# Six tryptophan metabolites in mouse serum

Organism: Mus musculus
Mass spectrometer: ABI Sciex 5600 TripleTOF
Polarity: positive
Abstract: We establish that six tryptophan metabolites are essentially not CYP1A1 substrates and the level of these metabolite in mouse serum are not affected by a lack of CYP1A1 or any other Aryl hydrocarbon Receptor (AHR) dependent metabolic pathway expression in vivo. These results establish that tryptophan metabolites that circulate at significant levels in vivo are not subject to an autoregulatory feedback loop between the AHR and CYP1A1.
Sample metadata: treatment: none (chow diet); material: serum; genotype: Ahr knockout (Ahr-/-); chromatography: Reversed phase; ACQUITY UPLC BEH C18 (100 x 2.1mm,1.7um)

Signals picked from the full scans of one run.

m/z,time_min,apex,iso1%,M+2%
385.835,15.54,8.4e2,-,-
866.572,15.54,6.4e2,-,-
850.632,15.54,6.3e2,-,-
509.380,15.54,6.2e2,-,-
243.884,15.54,6.0e2,-,-
829.653,15.54,6.0e2,-,-
812.546,15.54,5.7e2,-,-
400.335,15.54,5.5e2,-,-
195.101,15.54,5.5e2,-,-
622.405,15.54,5.2e2,-,-
934.523,15.54,4.8e2,-,-
903.546,15.54,4.8e2,-,-
904.542,15.54,4.5e2,-,-
665.512,15.54,3.8e2,-,-
184.986,15.54,3.5e2,-,-
698.977,15.54,2.6e2,-,-
78.999,15.54,2.3e2,-,-
927.729,15.58,5.7e2,-,-
478.330,15.58,5.0e2,-,-
422.772,15.58,3.9e2,-,-
98.961,15.58,3.7e2,-,-
394.338,15.58,3.5e2,-,-
804.614,15.58,3.3e2,-,-
708.516,15.63,4.8e2,-,-
686.449,15.63,4.1e2,-,-
627.535,15.63,4.0e2,-,-
435.770,15.63,2.7e2,-,-
341.266,15.67,8.3e2,-,-
427.316,15.67,5.4e2,-,-
571.285,15.67,4.2e2,-,-
794.686,15.67,3.4e2,-,-
391.834,15.67,3.1e2,-,-
435.272,15.67,3.1e2,-,-
90.506,15.67,1.8e2,-,-
309.132,15.71,1.1e3,-,-
468.387,15.71,5.4e2,-,-
776.607,15.71,5.2e2,-,-
407.342,15.71,5.0e2,-,-
363.310,15.71,4.1e2,-,-
687.408,15.71,3.0e2,-,-
551.501,15.76,4.8e2,-,-
403.280,15.76,4.2e2,-,-
626.295,15.80,8.5e2,-,-
797.542,15.84,1.0e3,-,-
686.901,15.93,1.3e3,-,-
646.280,15.93,1.2e3,-,-
341.306,15.93,9.4e2,-,-
696.451,15.93,8.7e2,-,-
606.286,15.93,7.2e2,-,-
608.390,15.93,5.4e2,-,-
441.211,15.93,4.6e2,-,-
728.567,15.97,1.0e3,-,-
747.608,15.97,9.1e2,-,-
339.184,15.97,8.5e2,-,-
228.195,15.97,5.8e2,-,-
69.993,15.97,4.7e2,-,-
143.958,15.97,4.6e2,-,-
122.096,16.02,9.8e2,-,-
909.561,16.02,5.9e2,-,-
767.660,16.02,4.0e2,-,-
380.209,16.02,3.8e2,-,-
150.127,16.02,2.6e2,-,-
53.013,16.02,2.1e2,-,-
758.571,16.06,8.6e2,45,-
341.267,16.06,7.2e2,-,-
911.526,16.06,6.0e2,-,-
822.598,16.10,9.7e2,-,-
341.179,16.10,4.2e2,-,-
383.329,16.15,8.4e2,36,-
808.583,16.15,7.9e2,-,-
672.296,16.15,3.6e2,-,-
797.770,16.15,3.3e2,-,-
394.259,16.19,2.9e2,-,-
719.571,16.19,2.5e2,-,-
311.294,16.23,1.2e3,-,-
293.284,16.23,6.7e2,-,-
481.296,16.23,6.0e2,-,-
605.548,16.23,4.5e2,-,-
708.511,16.23,4.4e2,-,-
844.528,16.23,4.2e2,-,-
662.479,16.23,3.9e2,-,-
794.688,16.23,3.6e2,-,-
570.283,16.23,3.5e2,-,-
386.338,16.23,3.3e2,-,-
184.073,16.23,3.2e2,-,-
801.564,16.23,2.1e2,-,-
355.285,16.27,1.1e3,-,-
628.543,16.27,4.3e2,-,-
309.278,16.32,7.0e2,-,-
803.605,16.32,6.0e2,-,-
394.754,16.32,3.5e2,-,-
345.284,16.32,3.0e2,-,-
685.437,16.36,8.1e2,-,-
934.525,16.36,5.2e2,-,-
361.275,16.36,4.6e2,-,-
488.303,16.36,4.4e2,-,-
691.565,16.40,1.2e3,-,-
743.577,16.40,1.1e3,-,-
574.382,16.40,1.1e3,-,-
393.757,16.40,8.2e2,-,-
